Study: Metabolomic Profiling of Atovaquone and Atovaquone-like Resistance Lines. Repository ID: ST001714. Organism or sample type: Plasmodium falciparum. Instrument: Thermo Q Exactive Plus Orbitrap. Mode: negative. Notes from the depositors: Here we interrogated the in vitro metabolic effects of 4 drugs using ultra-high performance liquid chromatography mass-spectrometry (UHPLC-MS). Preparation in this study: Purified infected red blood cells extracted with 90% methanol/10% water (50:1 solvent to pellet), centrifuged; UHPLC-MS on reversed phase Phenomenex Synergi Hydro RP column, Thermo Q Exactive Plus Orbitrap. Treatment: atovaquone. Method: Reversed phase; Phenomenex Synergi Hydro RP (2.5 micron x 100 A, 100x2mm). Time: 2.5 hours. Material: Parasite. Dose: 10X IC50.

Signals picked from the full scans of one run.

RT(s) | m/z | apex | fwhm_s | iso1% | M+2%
351 | 241.012 | 4.8e6 | 9 | 7 | 1
356 | 164.072 | 3.0e7 | 9 | 10 | -
356 | 246.075 | 2.1e6 | 10 | 12 | 1
370 | 195.051 | 7.4e6 | 14 | 7 | 1
370 | 445.053 | 7.0e6 | 16 | 12 | 2
370 | 467.035 | 7.0e5 | 14 | 10 | -
376 | 267.073 | 2.9e6 | 7 | 11 | -
376 | 135.030 | 9.1e5 | 10 | 5 | 2
382 | 247.093 | 1.6e6 | 8 | 10 | 1
386 | 231.099 | 1.4e6 | 10 | - | -
389 | 151.061 | 2.0e6 | 71 | - | -
395 | 141.017 | 1.1e7 | 141 | 5 | 1
395 | 217.003 | 4.2e6 | 138 | 7 | 1
395 | 158.939 | 2.0e6 | 200 | - | -
395 | 121.029 | 1.2e6 | 204 | 8 | -
395 | 232.975 | 8.5e5 | 47 | 7 | 81
407 | 178.973 | 2.4e6 | 11 | 2 | 1
409 | 174.947 | 8.5e5 | 27 | - | -
409 | 254.959 | 6.8e5 | 11 | - | -
410 | 160.935 | 1.9e6 | 27 | - | -
410 | 216.928 | 1.7e6 | 11 | - | -
410 | 383.114 | 1.6e6 | 4 | 15 | 4
411 | 481.091 | 1.9e6 | 5 | 13 | 4
411 | 314.905 | 1.2e6 | 13 | - | -
413 | 412.882 | 1.3e6 | 38 | - | -
414 | 196.895 | 5.3e6 | 34 | - | -
414 | 510.859 | 6.8e5 | 34 | - | -
418 | 96.979 | 6.9e5 | 3 | - | -
419 | 96.960 | 6.8e5 | 4 | - | -
422 | 345.070 | 2.9e6 | 19 | 10 | 2
422 | 96.960 | 1.0e6 | 4 | - | -
423 | 247.093 | 5.4e6 | 26 | 9 | 2
423 | 443.047 | 6.9e5 | 17 | 11 | -
423 | 96.960 | 9.9e5 | 5 | - | -
428 | 292.923 | 8.4e7 | 22 | - | -
428 | 684.831 | 9.3e5 | 20 | - | -
428 | 96.969 | 3.0e8 | 18 | 0 | 1
428 | 156.991 | 1.1e6 | 20 | - | -
429 | 488.877 | 6.3e6 | 23 | 1 | -
430 | 194.946 | 2.0e8 | 21 | 0 | 2
430 | 176.936 | 4.8e7 | 20 | - | -
430 | 294.927 | 2.0e6 | 24 | - | -
430 | 429.058 | 1.1e6 | 7 | - | -
430 | 158.925 | 8.3e5 | 7 | - | -
432 | 390.900 | 1.9e7 | 24 | - | -
432 | 586.854 | 2.9e6 | 22 | - | -
432 | 96.980 | 7.5e5 | 3 | - | -
433 | 245.043 | 2.5e6 | 8 | 6 | -
433 | 96.960 | 1.1e6 | 5 | - | -
435 | 116.928 | 9.8e6 | 39 | - | -
435 | 87.045 | 8.5e6 | 92 | - | -
435 | 140.977 | 2.2e6 | 35 | - | -
435 | 130.944 | 2.0e6 | 47 | - | -
435 | 117.929 | 1.1e6 | 37 | - | -
435 | 96.977 | 6.9e5 | 9 | - | -
435 | 158.925 | 6.7e5 | 5 | - | -
439 | 100.933 | 1.4e6 | 42 | - | -
439 | 211.001 | 7.1e5 | 10 | 7 | -
439 | 259.022 | 3.6e7 | 7 | 7 | 2
439 | 356.999 | 1.9e7 | 8 | 7 | 2
439 | 454.976 | 7.8e6 | 7 | 6 | 3
439 | 519.052 | 2.1e6 | 6 | 11 | 4
439 | 552.953 | 1.7e6 | 6 | 8 | 5
440 | 115.921 | 1.5e6 | 47 | - | -
443 | 216.928 | 1.6e6 | 14 | - | -
444 | 325.115 | 2.0e6 | 7 | 15 | -
444 | 423.092 | 1.6e6 | 7 | 13 | 2
445 | 423.030 | 7.1e5 | 7 | 12 | 4
445 | 174.947 | 7.6e5 | 18 | - | -
446 | 289.213 | 8.1e5 | 8 | 15 | -
448 | 310.202 | 1.1e6 | 5 | 18 | -
449 | 217.003 | 1.6e6 | 13 | 8 | -
449 | 140.986 | 1.2e6 | 14 | 3 | 5
449 | 345.276 | 9.8e5 | 4 | 17 | -
449 | 122.976 | 6.7e5 | 8 | - | -
449 | 141.017 | 7.7e6 | 10 | 5 | 1
449 | 178.973 | 2.3e6 | 12 | 2 | 1
449 | 103.040 | 2.0e6 | 4 | 5 | -
449 | 304.115 | 1.9e6 | 5 | 11 | 1
449 | 387.010 | 9.6e5 | 5 | 8 | 2
449 | 89.024 | 8.9e5 | 5 | 3 | -
449 | 119.035 | 7.9e5 | 8 | 4 | 110
450 | 289.033 | 3.3e6 | 5 | 8 | 2
450 | 321.231 | 1.3e6 | 3 | 18 | 32
451 | 110.976 | 7.0e5 | 8 | - | -
451 | 284.155 | 6.7e5 | 4 | 13 | 67
452 | 134.895 | 1.0e7 | 5 | - | -
452 | 132.946 | 5.4e6 | 10 | - | -
452 | 229.012 | 4.2e6 | 6 | 6 | 2
452 | 136.892 | 3.6e6 | 5 | - | -
452 | 135.895 | 1.2e6 | 6 | 5 | 36
452 | 326.989 | 1.0e6 | 6 | 6 | -
452 | 214.113 | 7.3e5 | 8 | 11 | 68
453 | 197.808 | 6.3e6 | 4 | 2 | 48
453 | 195.811 | 5.2e6 | 4 | 2 | -
453 | 134.943 | 1.8e6 | 10 | - | -
453 | 154.928 | 1.2e6 | 10 | - | -
454 | 236.799 | 9.8e5 | 6 | - | -
454 | 234.802 | 9.6e5 | 7 | - | -
454 | 230.801 | 8.8e5 | 5 | - | -
454 | 326.065 | 7.8e5 | 5 | 11 | 32
455 | 177.040 | 7.6e5 | 11 | 6 | -
457 | 200.098 | 7.2e6 | 22 | - | -
457 | 202.095 | 5.0e6 | 22 | 9 | -
460 | 268.983 | 1.2e6 | 8 | 3 | 2
461 | 171.006 | 2.6e7 | 8 | 0 | 1
461 | 146.046 | 1.3e7 | 5 | 6 | 1
461 | 343.020 | 1.1e6 | 6 | 6 | 2
461 | 172.010 | 8.8e5 | 8 | - | -
461 | 206.983 | 7.9e5 | 8 | - | -
462 | 256.160 | 1.1e7 | 12 | 13 | 66
462 | 260.154 | 1.3e6 | 12 | 13 | -
464 | 204.092 | 9.0e5 | 21 | - | -
466 | 146.867 | 6.6e5 | 13 | - | -
466 | 125.001 | 2.1e6 | 8 | 4 | 36
466 | 90.028 | 1.8e6 | 11 | - | -
466 | 144.870 | 6.8e5 | 14 | - | -
467 | 89.024 | 5.6e7 | 11 | 0 | 1
468 | 233.078 | 2.2e6 | 7 | 10 | -
469 | 157.025 | 6.6e7 | 6 | 6 | 1
469 | 113.036 | 9.8e6 | 6 | 5 | -
469 | 315.058 | 2.8e6 | 5 | 10 | 2
469 | 255.002 | 1.0e6 | 6 | 6 | -
470 | 203.067 | 1.0e6 | 6 | 8 | -
471 | 229.012 | 3.7e6 | 15 | 6 | 2
471 | 92.928 | 9.8e5 | 26 | - | -
473 | 199.038 | 1.0e7 | 5 | 6 | 1
473 | 137.023 | 9.9e5 | 7 | 3 | -
474 | 115.021 | 6.9e5 | 10 | - | -
476 | 144.030 | 2.5e6 | 7 | 5 | -
477 | 128.035 | 4.8e7 | 6 | 6 | 1
477 | 164.012 | 2.3e6 | 5 | 6 | 32
477 | 155.002 | 1.2e6 | 25 | 4 | 10
477 | 126.020 | 8.5e5 | 7 | - | -
482 | 110.985 | 3.0e6 | 7 | 1 | 1
482 | 334.033 | 2.6e6 | 7 | 12 | 2
482 | 211.001 | 1.2e6 | 7 | 6 | -
482 | 321.231 | 8.2e5 | 21 | 17 | 29
484 | 203.083 | 3.8e6 | 7 | 12 | -
486 | 184.002 | 2.5e6 | 18 | 3 | 1
487 | 249.055 | 2.0e6 | 7 | 8 | 5
489 | 116.972 | 9.6e5 | 28 | - | -
489 | 259.022 | 1.6e6 | 12 | 7 | 8
489 | 171.027 | 1.0e6 | 31 | - | -
494 | 223.020 | 1.2e6 | 18 | - | -
494 | 178.973 | 1.1e6 | 22 | - | -
497 | 247.093 | 4.3e6 | 6 | 10 | 1
497 | 127.001 | 1.9e6 | 21 | 4 | -
503 | 404.053 | 1.4e6 | 11 | 10 | 4
503 | 306.076 | 9.5e7 | 8 | 11 | 4
503 | 217.083 | 1.2e6 | 8 | - | -
503 | 635.142 | 7.1e5 | 10 | 22 | 3
504 | 613.161 | 6.3e6 | 6 | 22 | 7
504 | 307.075 | 7.2e5 | 8 | - | -
507 | 328.058 | 3.8e6 | 13 | 10 | 5
513 | 160.061 | 9.3e5 | 7 | 7 | -
516 | 194.095 | 1.6e6 | 18 | - | -
516 | 116.972 | 7.1e5 | 16 | - | -
518 | 178.973 | 1.2e6 | 18 | 2 | -
518 | 171.027 | 9.4e5 | 18 | - | -
519 | 127.001 | 2.2e6 | 18 | - | -
527 | 146.966 | 6.2e6 | 7 | - | -
528 | 143.991 | 3.0e6 | 10 | 2 | 1
528 | 124.984 | 2.3e6 | 6 | - | -
528 | 161.914 | 1.4e6 | 9 | - | -
528 | 219.977 | 6.8e5 | 9 | 5 | -
529 | 188.018 | 9.6e5 | 11 | - | -
532 | 308.125 | 1.2e6 | 9 | 15 | -
534 | 168.991 | 2.1e6 | 15 | 3 | -
535 | 130.051 | 2.8e6 | 6 | 5 | -
537 | 155.010 | 1.7e6 | 7 | 5 | -
540 | 141.017 | 2.5e7 | 50 | 5 | 1
540 | 116.929 | 4.3e6 | 28 | - | -
540 | 185.043 | 2.2e6 | 27 | 7 | -
540 | 223.020 | 1.7e6 | 29 | - | -
540 | 194.095 | 1.3e6 | 26 | - | -
543 | 103.040 | 7.1e6 | 31 | 5 | -
543 | 130.944 | 2.0e6 | 32 | - | -
543 | 151.061 | 1.3e6 | 102 | 6 | -
543 | 100.934 | 1.1e6 | 28 | - | -
543 | 299.006 | 9.0e5 | 47 | 10 | -
543 | 155.002 | 8.3e5 | 51 | - | -
544 | 218.140 | 4.4e6 | 76 | - | -
548 | 158.119 | 1.5e6 | 28 | - | -
549 | 115.921 | 1.6e6 | 32 | - | -
554 | 169.012 | 2.1e6 | 11 | 6 | -
554 | 249.055 | 2.1e6 | 8 | - | -
554 | 87.009 | 6.7e6 | 10 | 4 | 1
562 | 662.102 | 1.8e7 | 10 | 24 | 4
562 | 540.053 | 1.3e6 | 10 | 15 | -
563 | 662.603 | 2.2e6 | 9 | 9 | -
570 | 185.043 | 1.3e6 | 63 | 7 | -
570 | 127.001 | 1.3e6 | 62 | 3 | -
607 | 323.029 | 2.6e6 | 7 | 11 | 2
617 | 214.182 | 1.5e7 | 34 | 13 | 1
617 | 296.185 | 1.6e6 | 34 | 15 | -
617 | 223.020 | 1.2e6 | 60 | 7 | -
621 | 116.929 | 3.7e6 | 69 | - | -
625 | 347.040 | 9.4e6 | 6 | 11 | 1
625 | 362.051 | 4.5e6 | 6 | 11 | 1
